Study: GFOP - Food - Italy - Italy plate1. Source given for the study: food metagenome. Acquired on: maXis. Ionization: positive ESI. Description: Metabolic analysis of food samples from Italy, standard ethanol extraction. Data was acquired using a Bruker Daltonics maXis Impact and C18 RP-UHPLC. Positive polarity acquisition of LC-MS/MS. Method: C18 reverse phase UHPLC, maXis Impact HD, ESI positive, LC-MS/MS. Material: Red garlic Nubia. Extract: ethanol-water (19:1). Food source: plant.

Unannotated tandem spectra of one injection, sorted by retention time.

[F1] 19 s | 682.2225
178.0520 (100), 88.0388 (25), 145.0490 (14), 163.0599 (11), 179.0557 (8), 127.0375 (7), 161.0242 (7), 182.0799 (5), 180.0501 (4), 120.0105 (4), 137.0125 (4), 165.0542 (4), 289.0918 (3), 97.0273 (2)

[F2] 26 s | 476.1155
432.1247 (100), 217.0694 (88), 159.0033 (67), 373.0511 (34), 433.1284 (23), 218.0742 (16), 185.0959 (12), 434.1220 (10), 157.9952 (9), 153.0530 (9), 126.0239 (8), 125.0160 (8), 374.0560 (7), 219.0703 (6), 160.0045 (5), 160.9991 (5), 476.1162 (4), 175.0006 (4), 135.0466 (3), 375.0432 (3), 389.0386 (3), 145.0316 (3), 132.0970 (3), 184.0874 (2)

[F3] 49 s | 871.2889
291.1002 (100), 162.0574 (14), 145.0307 (14), 292.1031 (14), 293.0989 (5), 274.0733 (2)

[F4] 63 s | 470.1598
136.0749 (100), 130.0492 (12), 293.1134 (11), 137.0754 (11), 300.0785 (10), 145.0311 (10), 202.0870 (8), 429.1226 (8), 251.0998 (7), 275.0938 (6), 301.0780 (5), 194.0345 (5), 147.0453 (5), 119.0475 (4), 147.0740 (4)

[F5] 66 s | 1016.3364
291.1000 (100), 292.1030 (14), 162.0575 (10), 293.0988 (5), 145.0310 (5)

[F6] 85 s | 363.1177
146.0588 (100), 188.0692 (88), 144.0780 (34), 130.0632 (17), 189.0717 (13), 145.0314 (8), 147.0603 (8), 159.0883 (8), 118.0627 (8), 132.0814 (6), 170.0596 (5)

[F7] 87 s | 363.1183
146.0588 (100), 188.0693 (83), 144.0781 (21), 130.0646 (17), 118.0632 (16), 189.0724 (14), 132.0786 (13), 170.0591 (11), 142.0632 (10), 159.0892 (10), 147.0606 (9), 202.0866 (6), 158.0847 (5), 144.0284 (5), 145.0294 (5), 171.0624 (4), 143.0703 (4), 145.0767 (4)

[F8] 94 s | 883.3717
295.1284 (100), 166.0855 (22), 296.1315 (16), 317.1086 (5), 120.0806 (4), 278.1001 (3), 167.0896 (3), 297.1355 (2)

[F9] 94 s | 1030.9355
295.1276 (100), 317.1091 (17), 296.1324 (11), 166.0854 (10), 318.1144 (4)

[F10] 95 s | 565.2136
166.0853 (100), 295.1273 (98), 120.0794 (38), 278.1019 (18), 293.0716 (14), 130.0482 (13), 296.1312 (9), 167.0883 (8), 232.0955 (8), 249.0834 (7), 121.0824 (7), 149.0582 (3), 279.1019 (3), 186.0891 (2), 131.0484 (2)

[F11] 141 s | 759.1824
380.0929 (100), 251.0504 (75), 148.0229 (30), 177.0316 (28), 305.0608 (26), 381.0973 (17), 382.0883 (12), 234.0234 (9), 252.0534 (8), 253.0477 (8), 209.0040 (8), 306.0679 (5), 130.0474 (5), 317.0636 (5), 150.0219 (4), 131.0454 (4), 104.9835 (3), 339.0525 (3), 307.0634 (2), 210.0064 (2), 236.0255 (2), 149.0279 (2), 178.0352 (2)

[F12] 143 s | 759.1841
380.0938 (100), 251.0508 (75), 148.0238 (35), 177.0317 (23), 305.0622 (22), 381.0967 (18), 234.0245 (17), 130.0488 (11), 382.0932 (10), 252.0538 (10), 306.0673 (6), 253.0467 (6), 209.0036 (6), 131.0444 (5), 104.9813 (4), 339.0499 (3), 363.0734 (3), 149.0254 (3), 317.0605 (3), 287.0553 (2), 210.0081 (2), 181.0584 (2)

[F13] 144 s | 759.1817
380.0938 (100), 251.0503 (80), 148.0238 (40), 177.0317 (29), 305.0601 (24), 234.0245 (12), 381.0949 (11), 252.0527 (11), 130.0483 (9), 209.0045 (8), 382.0918 (7), 253.0476 (6), 131.0433 (5), 339.0540 (4), 306.0688 (3), 112.0370 (3), 210.0111 (3), 317.0634 (3), 363.0636 (3)

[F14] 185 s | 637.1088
359.0214 (100), 270.0320 (50), 317.9828 (49), 301.0708 (30), 360.0264 (18), 237.0387 (14), 361.0136 (9), 318.9813 (8), 165.0531 (6), 288.0430 (6), 311.0544 (6), 269.0057 (5), 238.0428 (5), 271.0394 (5), 194.0546 (4), 253.0319 (4), 319.9789 (4), 303.0722 (4)

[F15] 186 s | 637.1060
359.0228 (100), 270.0327 (54), 317.9835 (51), 301.0717 (31), 360.0259 (13), 237.0349 (12), 361.0208 (10), 318.9871 (8), 194.0539 (8), 271.0371 (7), 302.0749 (6), 165.0510 (6), 269.0089 (5), 311.0563 (4), 288.0474 (4), 238.0438 (4), 319.9821 (3), 193.0475 (3)

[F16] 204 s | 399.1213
267.0960 (100), 221.0903 (39), 223.1060 (30), 177.1001 (28), 268.1022 (28), 182.0791 (28), 245.0921 (14), 291.0968 (14), 160.0753 (14), 222.0963 (13), 176.0926 (12), 136.0762 (11), 181.0963 (10), 254.0873 (10), 209.0956 (7), 309.1053 (7), 206.0794 (7), 263.1021 (7), 199.0841 (6), 200.0967 (6), 172.0746 (5), 249.0854 (5), 201.0982 (5), 135.0686 (5), 246.0950 (5), 239.0956 (5), 269.1057 (5), 204.0645 (5), 151.0835 (4), 205.1000 (4), 179.1180 (4), 175.0873 (4), 250.0919 (4), 271.0809 (3), 158.0597 (3), 219.1124 (3)

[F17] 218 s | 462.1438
138.0539 (100), 279.0893 (50), 373.0955 (35), 204.0436 (29), 156.0108 (19), 124.0857 (14), 184.0595 (13), 186.0329 (10), 139.0568 (9), 280.0929 (8), 374.0973 (7), 186.0533 (7), 309.1328 (7), 214.0579 (4), 307.1171 (4), 108.0446 (4), 206.0388 (3), 250.0184 (3), 202.0497 (3), 213.1099 (3), 375.0916 (3), 205.0450 (2), 123.0777 (2), 281.0853 (2), 158.0578 (2), 187.0323 (2), 157.0144 (2)

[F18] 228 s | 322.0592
102.9666 (100), 111.0256 (31), 103.9739 (22), 126.0527 (21), 73.0114 (13), 158.0448 (8), 104.9640 (7), 80.0497 (7), 99.0250 (6), 145.0135 (6), 127.0357 (5), 145.0477 (5), 81.0704 (3), 97.0288 (3), 198.0760 (3), 67.0565 (3)

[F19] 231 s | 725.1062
301.9881 (100), 390.9928 (24), 375.1087 (23), 357.0992 (21), 302.9940 (13), 303.9866 (9), 237.0373 (5), 358.0973 (5), 391.9973 (4), 376.1153 (3), 392.9895 (3), 270.0286 (2)

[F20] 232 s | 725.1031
301.9885 (100), 375.1083 (64), 390.9951 (30), 357.0977 (29), 302.9878 (19), 237.0358 (7), 358.1049 (7), 303.9865 (6), 335.1178 (6), 376.1100 (5), 391.9883 (5)

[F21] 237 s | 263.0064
119.9005 (100), 196.9600 (87), 178.9508 (78), 137.9113 (44), 160.9389 (33), 214.9677 (30), 180.9462 (13), 121.8950 (13), 227.9265 (12), 155.9243 (9), 145.9681 (9), 198.9562 (8), 251.9614 (8), 151.8891 (6), 175.9275 (5)

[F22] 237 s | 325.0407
163.0234 (100), 73.0111 (70), 120.9767 (65), 104.9816 (13), 86.9898 (10), 165.0204 (8), 164.0255 (8), 102.9669 (6), 196.9604 (5), 75.0062 (5), 122.9730 (5), 178.9504 (3), 119.8989 (3), 89.0069 (3), 92.9823 (3), 121.9797 (3), 160.9381 (3), 74.0135 (2)

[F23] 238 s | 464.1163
226.1365 (100), 314.1352 (74), 185.0975 (66), 251.9995 (56), 219.0190 (31), 315.1404 (24), 237.0500 (13), 379.0891 (13), 250.9901 (13), 167.0634 (12), 218.0128 (11), 227.1395 (11), 420.1253 (9), 186.1034 (8), 316.1336 (8), 259.0803 (7), 282.1083 (7), 116.0511 (7), 296.1237 (6), 253.0442 (6), 255.0608 (5), 220.0255 (5), 228.1320 (5), 125.0161 (4), 238.0500 (4), 380.0882 (4), 243.0491 (4), 253.0027 (4), 127.0316 (4), 221.0139 (3), 253.9951 (3), 153.0332 (3), 381.0837 (3), 111.0238 (3), 358.1251 (3), 187.0958 (3)

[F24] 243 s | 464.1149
226.1362 (100), 314.1349 (65), 241.0700 (61), 185.0980 (60), 315.1385 (28), 280.1437 (27), 237.0513 (21), 379.0852 (17), 259.0804 (12), 242.0710 (12), 296.1234 (12), 227.1387 (11), 255.0834 (10), 282.1096 (9), 167.0610 (9), 126.0242 (8), 288.0671 (8), 184.0894 (7), 257.0634 (7), 127.0293 (7), 418.1123 (7), 316.1320 (7), 377.0729 (7), 256.0876 (6), 111.0263 (6), 266.1654 (6), 420.1179 (6), 283.1142 (5), 243.0631 (5), 186.0987 (5), 297.1288 (5), 238.0565 (5), 217.0687 (5), 199.0373 (5), 422.1241 (4), 281.1501 (4)

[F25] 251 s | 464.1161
185.0971 (100), 226.1359 (77), 314.1351 (20), 186.1009 (16), 266.1677 (15), 379.0885 (12), 237.0511 (11), 315.1411 (10), 227.1371 (10), 167.0620 (10), 217.0693 (9), 420.1264 (6), 126.0230 (6), 259.0802 (6), 187.0934 (5), 296.1244 (4), 225.1275 (4), 282.1054 (4), 346.1067 (3), 253.0450 (3), 127.0312 (3), 125.0154 (3), 255.0612 (3), 421.1275 (3), 464.1148 (3), 316.1390 (3), 273.0966 (3), 228.1336 (3), 111.0244 (2), 380.0887 (2)

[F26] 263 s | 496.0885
185.0978 (100), 186.1029 (18), 346.1078 (11), 226.1374 (10), 229.0879 (5), 314.1379 (4), 217.0686 (4), 282.1086 (4), 237.0516 (3), 126.0240 (3), 127.0330 (3), 253.0462 (3), 187.0862 (3), 348.1067 (3), 124.0828 (2), 452.0981 (2), 204.0418 (2), 347.1051 (2), 494.2642 (2)

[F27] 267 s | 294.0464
116.0518 (100), 188.0558 (30), 160.0233 (19), 88.0214 (18), 189.0627 (18), 174.0391 (8), 221.0519 (6), 117.0558 (5), 118.0469 (4), 253.0062 (2), 294.0489 (2), 131.9930 (2)

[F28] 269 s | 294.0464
116.0520 (100), 188.0555 (25), 88.0207 (23), 160.0245 (21), 189.0622 (15), 174.0388 (8), 117.0544 (7), 221.0531 (7), 118.0476 (5), 156.0845 (3), 59.9921 (3), 253.0078 (3), 148.0246 (2), 190.0617 (2)

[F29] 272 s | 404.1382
291.0907 (100), 227.1277 (50), 292.0938 (15), 168.0106 (13), 204.0435 (12), 228.1305 (8), 148.0744 (8), 293.0868 (5), 253.1449 (4), 186.0327 (4), 120.0435 (3), 317.1067 (3), 200.1179 (3), 164.0704 (3), 105.0561 (3), 123.0776 (2), 197.0929 (2), 360.1474 (2), 198.1016 (2)

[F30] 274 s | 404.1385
291.0905 (100), 227.1279 (60), 292.0924 (17), 168.0091 (17), 148.0744 (13), 204.0430 (13), 120.0437 (7), 228.1312 (6), 253.1409 (6), 293.0878 (6), 186.0329 (5), 317.1062 (5), 197.0923 (5), 132.0560 (4), 200.1135 (4), 173.1089 (4), 132.0792 (3), 123.0782 (3), 104.0485 (3), 136.0359 (3), 164.0691 (3), 136.0751 (3), 198.1038 (3), 225.1098 (2), 124.0824 (2), 130.0656 (2), 360.1448 (2), 205.0527 (2), 169.0086 (2), 318.1078 (2)

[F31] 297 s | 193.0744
95.0604 (100), 123.0778 (86), 96.0676 (58), 135.0405 (20)

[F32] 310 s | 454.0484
219.0192 (100), 260.0591 (83), 348.0583 (58), 116.0516 (25), 220.0261 (24), 250.9917 (21), 349.0646 (17), 221.0168 (12), 261.0619 (11), 262.0560 (11), 413.0095 (9), 350.0497 (8), 218.0101 (6), 454.0473 (6), 415.0047 (5), 251.9940 (4), 300.0901 (4), 293.0016 (2), 351.0610 (2), 252.9866 (2), 236.0279 (2)

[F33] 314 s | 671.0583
347.0230 (100), 185.0054 (58), 257.0096 (37), 258.0165 (27), 216.9768 (21), 349.0183 (17), 111.9940 (16), 348.0258 (14), 241.0311 (12), 305.9836 (11), 203.0222 (8), 259.0091 (7), 151.0194 (5), 187.0011 (5), 215.9697 (5), 153.0346 (5), 169.0260 (4), 260.0187 (4), 350.0225 (4)

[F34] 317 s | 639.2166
516.1352 (100), 468.1685 (56), 239.1280 (49), 204.0425 (30), 517.1383 (30), 213.1118 (28), 305.1063 (26), 363.1025 (26), 196.0409 (25), 269.1372 (24), 124.0879 (21), 164.0687 (21), 639.2198 (20), 225.1131 (20), 241.1428 (20), 469.1693 (17), 335.1166 (17), 518.1361 (16), 452.1749 (15), 212.0366 (14), 329.0959 (13), 345.0930 (11), 108.0428 (11), 279.0888 (10), 436.1797 (8), 210.0571 (8), 227.1275 (8), 283.1494 (7), 389.2155 (7), 240.1287 (7), 450.1677 (7), 166.0306 (7), 454.1955 (7), 396.1496 (7), 186.0365 (7), 364.1037 (7)

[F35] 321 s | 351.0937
310.0545 (100), 124.0862 (26), 204.0429 (18), 311.0565 (13), 123.0782 (12), 211.0957 (9), 312.0522 (8), 155.0024 (7), 309.0468 (7), 123.0124 (6), 124.0202 (6), 186.0324 (6), 351.0939 (3), 125.9993 (2), 122.0696 (2), 213.1118 (2)

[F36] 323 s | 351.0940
310.0546 (100), 124.0859 (32), 204.0426 (20), 123.0779 (16), 311.0568 (16), 211.0968 (8), 312.0516 (8), 124.0205 (8), 123.0128 (7), 309.0469 (6), 186.0312 (6), 155.0019 (6), 213.1119 (3), 125.9997 (3), 139.0071 (3), 351.0912 (3), 125.0889 (2)

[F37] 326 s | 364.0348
219.0197 (100), 116.0523 (67), 250.9922 (36), 226.0696 (35), 218.0128 (31), 221.0161 (13), 220.0194 (10), 111.0252 (10), 259.0488 (7), 251.9926 (5), 227.0707 (5), 252.9924 (5), 88.0205 (5), 102.9662 (5), 118.0513 (5), 244.0266 (4), 124.0861 (3)

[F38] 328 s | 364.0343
219.0190 (100), 116.0518 (86), 218.0109 (35), 226.0707 (26), 250.9897 (23), 88.0211 (18), 221.0164 (13), 111.0264 (12), 220.0224 (11), 117.0555 (5), 259.0506 (5), 244.0279 (5), 118.0476 (5), 258.0420 (5), 230.0134 (3), 227.0733 (3), 252.9881 (3), 174.9692 (2)

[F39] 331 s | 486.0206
219.0198 (100), 220.0251 (29), 116.0518 (17), 221.0165 (11), 380.0277 (7), 260.0583 (6), 250.9902 (4), 486.0204 (3), 348.0557 (2), 218.0094 (2), 382.0272 (2)

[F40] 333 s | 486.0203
219.0197 (100), 220.0246 (23), 116.0519 (19), 221.0159 (12), 260.0603 (7), 380.0301 (5), 348.0570 (3), 222.0218 (2)
